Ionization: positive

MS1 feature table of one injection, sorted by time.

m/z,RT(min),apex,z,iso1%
100.516,7.97,1.5e1,-,-
182.976,8.00,2.4e1,-,-
169.976,8.00,1.5e1,-,-
451.116,8.01,1.7e1,-,-
186.957,8.02,4.7e1,-,-
141.961,8.02,4.2e1,-,-
111.991,8.02,2.5e1,-,-
139.992,8.03,2.1e1,-,-
557.145,8.07,2.6e1,-,-
171.997,8.07,1.9e1,-,-
102.019,8.07,1.7e1,-,-
523.201,8.07,1.4e1,-,-
213.038,8.07,1.3e1,-,-
127.042,8.08,2.1e1,-,-
540.231,8.08,7.2e1,-,-
545.191,8.08,6.3e1,-,-
487.204,8.08,1.8e1,-,-
130.008,8.08,1.8e1,-,-
111.986,8.09,2.3e1,-,-
485.259,8.12,1.5e1,-,-
100.513,8.16,2.0e1,-,-
112.964,8.18,1.6e1,-,-
154.994,8.18,1.5e1,-,-
130.971,8.19,6.4e1,-,-
112.020,8.20,4.8e1,-,-
110.024,8.20,2.1e1,-,-
102.019,8.20,1.6e1,-,-
111.988,8.21,2.0e1,-,-
159.966,8.21,1.5e1,-,-
141.965,8.22,5.0e1,-,-
158.005,8.22,4.2e1,-,-
139.991,8.22,2.1e1,-,-
158.003,8.24,3.4e1,-,-
467.251,8.24,1.9e1,-,-
115.968,8.25,2.0e1,-,-
186.956,8.27,5.1e1,-,-
111.526,8.27,1.4e1,-,-
145.940,8.29,1.5e1,-,-
228.191,8.34,7.2e1,-,-
449.249,8.35,1.4e1,-,-
115.974,8.35,1.5e1,-,-
130.011,8.36,2.0e1,-,-
181.123,8.37,2.9e1,-,-
113.969,8.38,5.7e1,-,-
143.963,8.41,1.4e1,-,-
366.141,8.41,1.3e1,-,-
467.251,8.42,2.5e1,-,-
102.021,8.45,1.8e1,-,-
186.956,8.46,4.4e1,-,-
141.966,8.49,4.3e1,-,-
223.063,8.50,2.0e1,-,-
111.986,8.51,2.3e1,-,-
112.964,8.53,1.5e1,-,-
171.992,8.54,1.5e1,-,-
159.966,8.55,1.4e1,-,-
186.955,8.57,4.4e1,-,-
141.960,8.60,4.6e1,-,-
159.970,8.62,1.5e1,-,-
158.003,8.63,3.2e1,-,-
100.514,8.64,2.1e1,-,-
265.098,8.66,3.6e1,-,-
128.955,8.70,5.4e1,-,-
130.012,8.70,2.2e1,-,-
115.964,8.71,2.0e1,-,-
139.991,8.73,2.0e1,-,-
274.261,8.74,1.9e1,-,-
467.253,8.76,2.9e1,-,-
169.976,8.76,1.7e1,-,-
141.964,8.77,4.2e1,-,-
186.957,8.79,4.5e1,-,-
288.276,8.81,1.6e1,-,-
141.960,8.84,3.7e1,-,-
139.994,8.84,1.8e1,-,-
111.985,8.85,2.2e1,-,-
145.935,8.87,1.5e1,-,-
184.986,8.88,1.5e1,-,-
111.524,8.88,1.4e1,-,-
275.192,8.89,5.6e1,-,-
128.955,8.89,5.2e1,-,-
158.005,8.89,3.9e1,-,-
169.982,8.89,1.5e1,-,-
241.885,8.92,1.4e1,-,-
110.021,8.93,2.2e1,-,-
102.020,8.94,1.5e1,-,-
130.015,8.96,2.0e1,-,-
139.993,8.96,2.2e1,-,-
115.970,8.96,1.9e1,-,-
186.955,8.97,4.7e1,-,-
169.977,8.98,1.6e1,-,-
279.225,9.01,2.4e1,-,-
154.988,9.01,1.6e1,-,-
113.971,9.01,5.6e1,-,-
115.970,9.02,1.9e1,-,-
141.969,9.04,4.4e1,-,-
154.996,9.04,1.8e1,-,-
112.961,9.04,1.4e1,-,-
149.026,9.07,1.6e1,-,-
449.248,9.07,1.3e1,-,-
139.989,9.08,1.7e1,-,-
281.095,9.11,5.2e1,-,-
